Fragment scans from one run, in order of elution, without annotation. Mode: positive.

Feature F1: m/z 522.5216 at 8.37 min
<pre>
109.0996 [345]
245.1265 [345]
270.3088 [619]
271.0154 [410]
271.3149 [352]
336.2399 [388]
403.2234 [388]
481.3667 [813]
519.3572 [1000]
520.3573 [755]
</pre>

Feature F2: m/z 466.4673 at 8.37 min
<pre>
161.1286 [582]
199.1487 [490]
248.8664 [531]
274.0570 [480]
305.1811 [531]
373.2184 [592]
434.7657 [490]
442.1316 [490]
446.4807 [480]
463.3003 [1000]
</pre>

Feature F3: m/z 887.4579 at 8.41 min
<pre>
226.9495 [749]
265.1390 [453]
453.2804 [422]
553.2536 [500]
774.5009 [523]
808.5625 [414]
843.5505 [1000]
869.5658 [820]
885.4954 [578]
885.6330 [477]
</pre>

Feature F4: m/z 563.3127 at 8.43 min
<pre>
226.9526 [1000]
254.9872 [720]
288.9317 [561]
341.7981 [573]
412.3084 [598]
424.8706 [598]
458.2886 [646]
505.6962 [598]
510.9403 [878]
561.4081 [707]
</pre>

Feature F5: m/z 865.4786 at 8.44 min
<pre>
183.1482 [914]
211.1442 [626]
338.2691 [521]
342.2375 [1000]
389.2829 [328]
407.2891 [382]
425.2974 [385]
426.2958 [252]
528.3328 [290]
847.5829 [416]
</pre>

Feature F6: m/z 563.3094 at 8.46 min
<pre>
195.0790 [464]
252.9641 [518]
362.9336 [803]
477.9785 [482]
494.2180 [455]
520.3651 [527]
539.3069 [464]
552.8416 [455]
561.3301 [634]
561.3988 [1000]
</pre>

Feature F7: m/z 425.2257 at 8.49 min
<pre>
135.0787 [1000]
140.1025 [635]
155.8537 [777]
209.1065 [659]
226.1400 [635]
288.9236 [917]
332.6526 [835]
407.3338 [659]
423.2358 [882]
423.2789 [965]
</pre>

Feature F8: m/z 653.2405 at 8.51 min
<pre>
158.9840 [566]
226.9534 [612]
320.1254 [442]
430.9159 [581]
452.2465 [419]
463.2078 [488]
566.2850 [752]
567.2841 [667]
579.2897 [1000]
614.9169 [419]
</pre>

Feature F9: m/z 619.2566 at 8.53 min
<pre>
369.2335 [416]
370.2427 [284]
381.2802 [572]
399.2845 [296]
441.2959 [1000]
443.2966 [296]
459.3090 [662]
503.2961 [905]
505.3038 [276]
616.4332 [292]
</pre>

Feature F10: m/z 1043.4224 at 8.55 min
<pre>
158.9589 [121]
226.9453 [164]
294.1222 [161]
382.1751 [1000]
383.1740 [372]
384.1682 [264]
598.3434 [117]
666.3748 [147]
685.3790 [174]
1041.5624 [378]
</pre>

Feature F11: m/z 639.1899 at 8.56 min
<pre>
466.2317 [1000]
492.2141 [732]
493.2640 [778]
503.2449 [657]
504.2400 [431]
521.2490 [768]
538.2509 [810]
539.2549 [704]
565.2476 [778]
621.2726 [565]
</pre>

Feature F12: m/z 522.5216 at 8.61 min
<pre>
166.1248 [579]
270.3149 [841]
297.0985 [524]
382.1628 [655]
398.1416 [766]
443.1533 [514]
518.3105 [495]
519.2545 [710]
519.3689 [1000]
520.3669 [636]
</pre>

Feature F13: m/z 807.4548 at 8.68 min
<pre>
226.9493 [255]
313.2708 [191]
331.1854 [226]
340.6668 [152]
387.2255 [199]
506.3911 [155]
651.1656 [158]
661.5146 [1000]
662.5024 [414]
793.4846 [173]
</pre>

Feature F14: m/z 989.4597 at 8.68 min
<pre>
226.9531 [78]
330.1940 [52]
362.1930 [1000]
363.1971 [206]
364.1963 [64]
382.1752 [132]
383.1739 [77]
384.1737 [139]
630.4110 [84]
631.4305 [59]
</pre>

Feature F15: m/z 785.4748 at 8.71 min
<pre>
116.0700 [191]
154.0828 [155]
388.3565 [186]
434.3621 [398]
435.3619 [303]
607.4968 [286]
639.5258 [1000]
640.5314 [454]
641.5397 [157]
642.5472 [146]
</pre>

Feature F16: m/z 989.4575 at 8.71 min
<pre>
170.1107 [82]
235.1071 [79]
354.1387 [92]
362.1934 [1000]
363.1931 [220]
382.1731 [125]
630.4050 [123]
679.4353 [82]
847.5682 [79]
894.3168 [81]
</pre>

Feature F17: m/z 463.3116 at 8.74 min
<pre>
107.0863 [163]
149.1266 [155]
214.1688 [141]
275.2709 [141]
381.3483 [232]
409.3431 [200]
427.3528 [534]
428.3538 [306]
445.3646 [1000]
446.3673 [385]
</pre>

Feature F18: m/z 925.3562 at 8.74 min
<pre>
226.9434 [151]
354.1421 [1000]
355.1460 [219]
356.1400 [646]
357.1461 [229]
460.2835 [136]
594.3281 [219]
596.3271 [136]
922.0134 [605]
923.0104 [178]
</pre>

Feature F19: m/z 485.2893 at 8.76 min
<pre>
210.1174 [245]
227.9859 [245]
254.2798 [274]
438.3535 [226]
452.2974 [231]
482.2741 [222]
482.5243 [1000]
483.2587 [439]
483.5230 [519]
485.2952 [382]
</pre>

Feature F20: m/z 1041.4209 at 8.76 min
<pre>
382.1724 [1000]
383.1770 [168]
384.1689 [280]
385.1707 [92]
386.1849 [105]
588.3015 [79]
664.3622 [77]
665.3663 [98]
682.3718 [166]
683.3707 [98]
</pre>

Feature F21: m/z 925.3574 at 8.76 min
<pre>
138.0865 [85]
354.1411 [1000]
355.1439 [452]
356.1378 [389]
358.1542 [117]
445.3638 [110]
463.3706 [124]
594.3264 [250]
922.0131 [274]
923.0160 [104]
</pre>

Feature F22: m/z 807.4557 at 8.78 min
<pre>
226.9507 [72]
441.1661 [69]
554.2784 [74]
652.4268 [78]
661.5090 [1000]
662.5139 [608]
663.5161 [135]
664.5169 [110]
803.4868 [63]
804.4823 [88]
</pre>

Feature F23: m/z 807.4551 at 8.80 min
<pre>
335.1871 [75]
364.0320 [67]
553.2552 [69]
644.5148 [66]
661.5075 [1000]
662.5130 [493]
663.5124 [63]
804.4567 [87]
805.4994 [102]
807.4637 [99]
</pre>

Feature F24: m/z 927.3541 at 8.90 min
<pre>
235.1377 [103]
303.0686 [103]
354.1425 [1000]
355.1430 [255]
356.1413 [495]
357.1404 [211]
533.0754 [112]
594.3257 [263]
923.0045 [143]
925.4812 [362]
</pre>

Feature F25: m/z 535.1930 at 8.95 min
<pre>
405.2170 [278]
434.2408 [340]
447.2174 [491]
449.2447 [297]
461.2460 [330]
498.2346 [292]
506.2365 [288]
507.2747 [755]
531.3484 [288]
533.3782 [1000]
</pre>

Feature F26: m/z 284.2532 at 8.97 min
<pre>
102.0870 [1000]
114.0872 [506]
130.1335 [518]
149.1317 [666]
167.1395 [457]
172.1618 [494]
183.0913 [543]
184.1239 [580]
205.1919 [666]
255.1778 [543]
</pre>

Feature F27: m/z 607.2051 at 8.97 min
<pre>
185.1216 [197]
459.9256 [161]
460.2276 [378]
462.2332 [173]
533.2528 [1000]
534.2620 [293]
535.2682 [680]
536.2654 [381]
579.3141 [252]
605.4274 [182]
</pre>

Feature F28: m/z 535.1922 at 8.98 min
<pre>
264.9608 [211]
402.1341 [204]
420.2243 [230]
433.2008 [230]
447.2117 [241]
506.2214 [278]
507.2741 [715]
508.2802 [507]
532.3762 [304]
533.3762 [1000]
</pre>

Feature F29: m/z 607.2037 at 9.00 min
<pre>
461.2270 [209]
505.2301 [148]
506.2265 [171]
507.2713 [136]
519.2452 [150]
533.2502 [1000]
534.2555 [570]
535.2681 [849]
536.2698 [285]
605.4160 [219]
</pre>

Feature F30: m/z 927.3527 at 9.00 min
<pre>
226.9477 [139]
352.1640 [113]
354.0933 [147]
354.1408 [1000]
355.1469 [160]
356.1394 [710]
596.3279 [136]
863.5840 [117]
923.0024 [130]
925.4915 [115]
</pre>

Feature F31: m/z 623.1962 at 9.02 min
<pre>
435.2179 [268]
463.2135 [175]
477.2251 [374]
478.2270 [215]
479.2407 [211]
535.2276 [152]
536.2408 [295]
549.2709 [170]
550.2534 [1000]
551.2575 [494]
</pre>

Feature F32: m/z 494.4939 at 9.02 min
<pre>
214.1577 [757]
226.9474 [1000]
282.3310 [797]
288.9178 [581]
289.9373 [595]
360.1911 [892]
446.2130 [608]
491.1888 [581]
491.7666 [662]
492.2389 [635]
</pre>

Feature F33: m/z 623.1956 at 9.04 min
<pre>
226.9492 [185]
267.2110 [279]
435.2170 [219]
533.2326 [181]
534.2491 [196]
535.2388 [215]
550.2549 [1000]
551.2572 [473]
552.2576 [194]
604.4550 [192]
</pre>

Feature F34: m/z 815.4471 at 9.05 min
<pre>
176.1085 [806]
201.0861 [776]
220.1392 [746]
257.1943 [716]
301.2017 [1000]
349.2141 [895]
365.2296 [746]
369.1987 [791]
551.7956 [806]
677.4262 [970]
</pre>

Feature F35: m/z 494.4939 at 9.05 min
<pre>
149.0956 [712]
184.1341 [787]
212.0521 [787]
223.1398 [712]
230.0464 [787]
281.1224 [1000]
363.2056 [803]
398.1510 [803]
451.3138 [773]
492.2175 [727]
</pre>

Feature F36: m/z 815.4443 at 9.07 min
<pre>
201.1619 [331]
216.9268 [325]
310.2637 [394]
335.1252 [356]
393.2621 [325]
459.2647 [425]
698.3138 [375]
811.5089 [344]
813.5042 [381]
813.5463 [1000]
</pre>

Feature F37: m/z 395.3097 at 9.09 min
<pre>
95.0833 [183]
111.1165 [153]
147.1141 [295]
163.1470 [153]
171.1126 [159]
255.2080 [286]
288.2757 [156]
311.2754 [239]
358.1410 [162]
393.2072 [1000]
</pre>

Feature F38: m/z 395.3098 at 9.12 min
<pre>
119.0841 [196]
159.1154 [254]
175.1443 [196]
201.1593 [382]
213.1614 [265]
241.1927 [220]
255.2141 [220]
256.2126 [186]
283.2360 [182]
393.2060 [1000]
</pre>

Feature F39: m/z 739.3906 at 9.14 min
<pre>
309.2432 [277]
381.2908 [517]
439.3294 [330]
453.2829 [1000]
454.2835 [401]
455.2862 [416]
525.3008 [764]
526.3018 [296]
721.4736 [296]
736.4713 [461]
</pre>

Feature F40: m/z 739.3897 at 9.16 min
<pre>
226.9535 [520]
381.2913 [401]
453.2820 [1000]
454.2811 [357]
525.2985 [276]
527.3043 [248]
581.3715 [476]
623.4177 [391]
653.4214 [490]
665.4173 [292]
</pre>

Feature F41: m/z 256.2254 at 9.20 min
<pre>
189.1497 [868]
197.1212 [905]
215.8903 [1000]
221.1137 [811]
</pre>

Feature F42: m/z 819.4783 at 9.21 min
<pre>
329.1496 [411]
497.3244 [384]
547.1265 [356]
615.3927 [377]
627.8292 [459]
675.5449 [432]
815.5123 [1000]
815.5693 [589]
816.5333 [459]
816.5801 [678]
</pre>

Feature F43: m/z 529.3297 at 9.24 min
<pre>
163.1534 [663]
243.9478 [621]
278.2668 [610]
284.2603 [1000]
334.1642 [569]
487.0653 [569]
513.5073 [589]
525.6118 [716]
526.5055 [621]
527.2885 [695]
</pre>

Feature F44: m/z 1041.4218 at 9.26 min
<pre>
226.9476 [305]
294.1183 [266]
296.1140 [217]
323.2021 [177]
382.1733 [1000]
384.1683 [348]
398.1595 [171]
522.2533 [187]
682.3768 [181]
683.3853 [238]
</pre>

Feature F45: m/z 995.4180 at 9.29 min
<pre>
93.0707 [107]
363.2282 [99]
368.1518 [140]
382.1722 [1000]
383.1783 [310]
384.1737 [486]
385.1906 [103]
407.9533 [120]
422.4960 [101]
636.3811 [145]
</pre>

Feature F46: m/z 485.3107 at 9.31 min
<pre>
142.0572 [173]
262.1413 [146]
275.1196 [149]
360.2082 [146]
369.3092 [178]
443.2550 [194]
482.2687 [202]
482.5299 [1000]
483.2687 [197]
483.5334 [518]
</pre>

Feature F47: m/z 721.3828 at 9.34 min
<pre>
140.1402 [797]
156.1072 [710]
165.0931 [840]
294.9319 [1000]
362.9166 [710]
468.3789 [695]
654.1071 [710]
695.3616 [681]
702.7688 [739]
713.5012 [710]
</pre>

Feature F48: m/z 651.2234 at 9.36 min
<pre>
476.2242 [362]
486.2278 [403]
521.2531 [351]
531.2325 [877]
549.2475 [788]
550.2519 [546]
559.2325 [1000]
560.2415 [444]
585.4146 [374]
605.2739 [578]
</pre>

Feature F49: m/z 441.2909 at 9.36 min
<pre>
167.0854 [751]
181.0991 [768]
203.1505 [840]
235.1009 [732]
260.9341 [804]
277.1459 [768]
288.0765 [822]
371.1598 [804]
438.7999 [1000]
439.2504 [911]
</pre>

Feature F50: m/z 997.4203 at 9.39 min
<pre>
226.9494 [175]
368.1575 [240]
382.1744 [1000]
383.1781 [272]
384.1695 [281]
385.1750 [92]
636.3730 [194]
637.3729 [105]
638.3649 [125]
995.5594 [252]
</pre>

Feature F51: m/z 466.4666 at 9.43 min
<pre>
193.1889 [327]
209.0294 [379]
242.2841 [405]
250.1844 [353]
265.9620 [320]
282.8198 [307]
455.1643 [320]
463.2914 [1000]
463.7812 [582]
464.2999 [706]
</pre>

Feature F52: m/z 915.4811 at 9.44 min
<pre>
200.9564 [534]
226.9504 [1000]
272.9690 [500]
291.1553 [546]
362.3075 [546]
428.2126 [512]
743.4517 [534]
762.2645 [523]
847.5416 [534]
887.6378 [591]
</pre>

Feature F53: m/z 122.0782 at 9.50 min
<pre>
85.9358 [169]
92.0484 [212]
103.9498 [150]
105.0563 [153]
105.9549 [165]
106.0634 [331]
107.0722 [1000]
108.0715 [220]
120.0131 [146]
120.0895 [185]
</pre>

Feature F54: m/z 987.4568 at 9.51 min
<pre>
135.1159 [78]
161.1293 [163]
166.1210 [248]
184.1322 [305]
202.1412 [62]
296.1724 [60]
360.1919 [1000]
361.1953 [385]
362.1869 [311]
363.1880 [69]
</pre>

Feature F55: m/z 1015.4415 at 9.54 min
<pre>
382.1731 [771]
383.1781 [249]
384.1691 [1000]
385.1727 [356]
386.1708 [98]
652.3916 [66]
1010.5858 [108]
1011.5745 [454]
1012.5807 [214]
1013.5749 [187]
</pre>

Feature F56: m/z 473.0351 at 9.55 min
<pre>
116.0516 [140]
172.1122 [298]
172.1541 [64]
173.1152 [101]
174.1072 [106]
270.0179 [88]
283.2745 [72]
359.8606 [67]
441.2755 [77]
471.1025 [1000]
</pre>

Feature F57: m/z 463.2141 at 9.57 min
<pre>
128.9492 [694]
153.0916 [736]
201.1563 [778]
243.1219 [667]
362.9358 [736]
393.2069 [611]
424.2559 [625]
444.0929 [653]
461.2695 [1000]
461.3123 [639]
</pre>

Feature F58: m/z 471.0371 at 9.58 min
<pre>
116.0513 [523]
172.1128 [846]
173.1179 [196]
265.9577 [201]
286.0366 [287]
466.5321 [835]
467.5345 [893]
468.5427 [578]
469.2853 [1000]
469.3866 [185]
</pre>

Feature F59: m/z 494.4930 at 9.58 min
<pre>
132.0908 [653]
170.1137 [667]
187.1524 [720]
242.2791 [747]
288.9200 [800]
360.1917 [720]
462.2636 [1000]
463.2753 [786]
490.7924 [720]
492.5443 [986]
</pre>

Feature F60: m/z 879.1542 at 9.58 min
<pre>
116.0523 [48]
172.1141 [123]
286.0323 [23]
471.1030 [1000]
472.1069 [222]
473.1006 [492]
474.1038 [129]
475.0954 [61]
522.5933 [34]
876.5150 [24]
</pre>

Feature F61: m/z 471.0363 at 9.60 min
<pre>
116.0541 [268]
128.1400 [135]
172.1146 [1000]
286.0334 [201]
288.0280 [190]
360.8729 [128]
395.1679 [218]
467.5324 [233]
468.5373 [257]
469.2918 [178]
</pre>

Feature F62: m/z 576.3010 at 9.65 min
<pre>
147.1197 [451]
276.1538 [496]
344.1498 [487]
439.2973 [523]
442.8510 [631]
509.3371 [441]
514.4150 [441]
573.4199 [523]
573.9006 [1000]
574.4004 [613]
</pre>

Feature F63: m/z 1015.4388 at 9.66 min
<pre>
382.1754 [1000]
383.1771 [270]
384.1723 [930]
385.1779 [305]
651.3977 [204]
652.3954 [277]
653.3889 [228]
1011.5781 [490]
1012.5840 [423]
1013.5838 [272]
</pre>

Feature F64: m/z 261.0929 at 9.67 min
<pre>
131.0016 [389]
187.0602 [1000]
192.1450 [458]
221.0259 [336]
245.1464 [351]
258.2806 [412]
259.1094 [496]
259.1396 [397]
259.2152 [374]
259.2813 [496]
</pre>

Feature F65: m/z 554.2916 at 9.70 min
<pre>
183.1674 [299]
234.8883 [305]
415.3293 [299]
417.2252 [340]
422.2473 [333]
473.8870 [292]
516.8011 [347]
518.3356 [368]
550.6425 [354]
551.3525 [1000]
</pre>

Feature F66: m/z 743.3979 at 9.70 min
<pre>
243.1661 [607]
293.2337 [738]
372.9106 [643]
433.2592 [643]
469.9250 [834]
522.6025 [655]
610.8171 [584]
694.8029 [619]
740.4601 [1000]
740.7585 [631]
</pre>

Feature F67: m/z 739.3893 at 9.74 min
<pre>
201.0333 [96]
226.9495 [91]
243.0817 [164]
301.1245 [1000]
302.1278 [236]
455.3047 [90]
676.4659 [99]
721.4813 [132]
737.4620 [111]
737.5077 [110]
</pre>

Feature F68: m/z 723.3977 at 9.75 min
<pre>
137.1020 [681]
158.9593 [696]
236.2039 [739]
302.1205 [754]
436.3200 [681]
563.4565 [942]
572.1089 [768]
582.8047 [826]
720.7538 [1000]
721.4865 [869]
</pre>

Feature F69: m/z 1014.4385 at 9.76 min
<pre>
382.1721 [575]
383.1775 [158]
384.1710 [271]
650.3889 [220]
651.3946 [226]
652.3888 [323]
1009.5839 [306]
1010.5799 [354]
1011.5762 [1000]
1012.5766 [695]
</pre>

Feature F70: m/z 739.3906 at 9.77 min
<pre>
301.1240 [1000]
302.1286 [156]
375.3135 [190]
495.3117 [164]
537.1656 [164]
571.3361 [213]
665.0174 [156]
667.4311 [252]
721.4826 [244]
737.5175 [169]
</pre>

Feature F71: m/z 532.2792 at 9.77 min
<pre>
117.0886 [567]
190.0514 [555]
210.1150 [567]
395.7164 [522]
412.3006 [567]
451.3215 [522]
529.8136 [489]
529.8748 [1000]
530.3118 [600]
530.3929 [555]
</pre>

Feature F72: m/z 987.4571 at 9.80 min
<pre>
166.1233 [196]
184.1338 [249]
187.1447 [196]
269.2252 [733]
270.2289 [341]
360.1874 [1000]
362.1870 [703]
628.4082 [469]
631.4070 [211]
985.5984 [786]
</pre>

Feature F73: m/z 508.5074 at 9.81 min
<pre>
110.0976 [478]
188.1033 [1000]
269.2174 [469]
320.1866 [584]
373.2141 [487]
385.3711 [558]
393.2937 [548]
443.2420 [460]
499.8442 [513]
506.3987 [682]
</pre>

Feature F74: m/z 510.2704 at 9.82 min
<pre>
217.1027 [148]
226.9451 [145]
339.6864 [145]
358.2639 [148]
373.2194 [153]
394.7432 [171]
499.3479 [319]
507.3296 [348]
508.3298 [454]
508.5784 [1000]
</pre>

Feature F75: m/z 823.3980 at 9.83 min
<pre>
175.0299 [352]
255.0985 [324]
288.9183 [324]
289.2464 [380]
349.1872 [479]
383.1674 [338]
567.2734 [1000]
663.4634 [444]
758.5430 [338]
821.0237 [430]
</pre>

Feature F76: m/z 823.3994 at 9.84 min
<pre>
226.9509 [464]
349.1955 [393]
362.9168 [306]
497.3123 [424]
567.2775 [1000]
568.2713 [362]
599.4320 [357]
792.6305 [286]
820.5880 [342]
821.4985 [342]
</pre>

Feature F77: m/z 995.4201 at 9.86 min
<pre>
167.1333 [107]
186.1600 [122]
270.2247 [146]
360.1998 [285]
362.1844 [180]
368.1573 [114]
382.1746 [1000]
384.1688 [448]
471.1045 [134]
636.3767 [202]
</pre>

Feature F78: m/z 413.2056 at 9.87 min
<pre>
113.0653 [139]
131.0819 [133]
234.1077 [157]
256.0561 [130]
352.2804 [139]
410.4659 [1000]
411.2429 [165]
411.2945 [191]
411.3365 [290]
411.4756 [568]
</pre>

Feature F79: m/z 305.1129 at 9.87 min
<pre>
149.0249 [505]
177.0893 [590]
185.8507 [516]
212.2402 [379]
238.9179 [400]
303.1035 [1000]
303.1313 [516]
</pre>

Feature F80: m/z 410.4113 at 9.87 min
<pre>
177.0919 [546]
186.2216 [924]
209.0427 [606]
242.8956 [606]
301.2151 [606]
323.2345 [606]
328.9365 [939]
353.2820 [788]
390.7804 [924]
408.2148 [1000]
</pre>

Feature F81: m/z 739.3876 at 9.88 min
<pre>
226.9465 [125]
243.0786 [107]
269.2209 [107]
307.1944 [107]
336.1971 [123]
343.9722 [107]
595.3405 [1000]
596.3484 [244]
597.3511 [168]
723.5449 [110]
</pre>

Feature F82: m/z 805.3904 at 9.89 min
<pre>
226.9526 [76]
237.1131 [80]
413.2636 [1000]
414.2679 [329]
415.2743 [122]
497.3055 [129]
501.3394 [63]
569.3301 [130]
679.4020 [169]
739.5052 [70]
</pre>

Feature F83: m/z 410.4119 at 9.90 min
<pre>
165.9893 [808]
173.1216 [885]
183.0836 [904]
188.1008 [788]
188.9860 [904]
214.2529 [904]
242.9268 [1000]
301.1393 [808]
341.2508 [769]
370.1740 [885]
</pre>

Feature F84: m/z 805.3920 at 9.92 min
<pre>
226.9484 [65]
302.1446 [74]
343.1240 [51]
383.1721 [49]
413.2641 [1000]
414.2679 [339]
415.2669 [81]
497.3044 [49]
569.3298 [125]
803.5330 [51]
</pre>

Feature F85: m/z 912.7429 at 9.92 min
<pre>
147.9968 [47]
177.0813 [49]
226.9547 [80]
349.2024 [49]
391.0479 [48]
522.5946 [1000]
523.5979 [362]
524.6081 [130]
909.6453 [192]
910.6522 [101]
</pre>

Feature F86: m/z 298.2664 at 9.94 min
<pre>
158.9620 [655]
161.0308 [836]
170.9009 [946]
177.1265 [655]
219.0717 [1000]
295.1170 [873]
</pre>

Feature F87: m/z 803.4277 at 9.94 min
<pre>
226.9547 [218]
343.1317 [148]
410.4643 [182]
413.2639 [1000]
414.2679 [597]
415.2728 [316]
497.3040 [178]
569.3345 [161]
733.4377 [127]
801.5659 [146]
</pre>

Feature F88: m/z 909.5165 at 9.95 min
<pre>
122.1084 [86]
226.9474 [410]
313.1588 [104]
362.9252 [288]
522.5947 [1000]
523.5975 [474]
541.8246 [126]
634.8572 [104]
838.8572 [183]
906.8340 [103]
</pre>

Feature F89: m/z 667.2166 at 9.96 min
<pre>
465.2229 [346]
503.2408 [515]
521.2881 [521]
549.2859 [584]
550.2839 [458]
566.2849 [1000]
567.2911 [415]
575.2604 [415]
593.2729 [502]
649.3046 [561]
</pre>

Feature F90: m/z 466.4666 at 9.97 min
<pre>
120.9851 [437]
129.9861 [534]
181.2358 [447]
218.9241 [447]
242.2911 [544]
349.1837 [447]
378.8680 [427]
434.2026 [437]
463.2987 [689]
463.7876 [1000]
</pre>

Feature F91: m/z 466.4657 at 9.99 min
<pre>
210.1579 [263]
240.0599 [263]
273.0996 [239]
293.1711 [288]
462.7630 [239]
463.2761 [1000]
463.3076 [571]
463.7757 [273]
464.2988 [351]
464.3695 [341]
</pre>

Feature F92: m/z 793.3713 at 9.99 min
<pre>
136.1110 [261]
147.1192 [261]
413.2597 [302]
430.9062 [298]
496.3166 [284]
517.2784 [730]
518.2690 [307]
789.5092 [1000]
790.5051 [433]
791.5234 [619]
</pre>

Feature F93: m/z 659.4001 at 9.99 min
<pre>
226.9538 [466]
266.9562 [424]
271.0759 [354]
456.8496 [389]
504.3632 [396]
557.2007 [459]
599.2838 [340]
628.9052 [354]
655.5016 [340]
657.3732 [1000]
</pre>

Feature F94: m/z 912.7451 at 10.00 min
<pre>
197.9658 [102]
226.9486 [311]
362.9201 [146]
367.1817 [104]
522.5948 [1000]
523.5970 [353]
524.6038 [128]
636.9041 [126]
698.4496 [104]
910.6438 [232]
</pre>

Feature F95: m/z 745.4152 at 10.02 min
<pre>
161.1316 [519]
175.1563 [519]
226.9503 [461]
336.9138 [490]
340.1082 [441]
413.2620 [480]
442.8651 [451]
456.3231 [441]
567.2315 [500]
743.4661 [1000]
</pre>

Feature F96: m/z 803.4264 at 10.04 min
<pre>
158.9580 [147]
301.1495 [87]
413.2643 [1000]
414.2684 [218]
417.9235 [103]
497.3053 [147]
566.8879 [122]
639.3700 [345]
640.3632 [105]
799.5690 [128]
</pre>

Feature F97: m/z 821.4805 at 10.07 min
<pre>
219.0773 [397]
226.9484 [1000]
237.1497 [397]
281.1587 [374]
500.2436 [420]
608.3885 [405]
619.3176 [489]
643.4396 [382]
787.5272 [366]
817.4868 [397]
</pre>

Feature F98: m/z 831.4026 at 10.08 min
<pre>
226.9524 [893]
362.9299 [575]
413.2588 [563]
497.3078 [539]
703.4327 [665]
785.4781 [1000]
786.4882 [929]
787.4813 [569]
813.5066 [545]
828.4841 [431]
</pre>

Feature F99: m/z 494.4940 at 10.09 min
<pre>
133.0964 [471]
184.1294 [580]
226.9517 [1000]
239.2377 [429]
268.8844 [429]
360.1947 [571]
362.9312 [698]
463.7955 [454]
492.5493 [790]
492.7889 [504]
</pre>

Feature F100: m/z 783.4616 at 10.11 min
<pre>
301.1385 [44]
393.2968 [1000]
394.2972 [209]
395.3025 [38]
413.2652 [406]
414.2672 [123]
415.2747 [29]
</pre>

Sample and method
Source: Cyanobacteria
Acquired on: maXis
Preparation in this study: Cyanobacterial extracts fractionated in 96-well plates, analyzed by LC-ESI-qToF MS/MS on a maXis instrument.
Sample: method: LC-ESI-qToF MS/MS, maXis
Title: Cyanobacteria
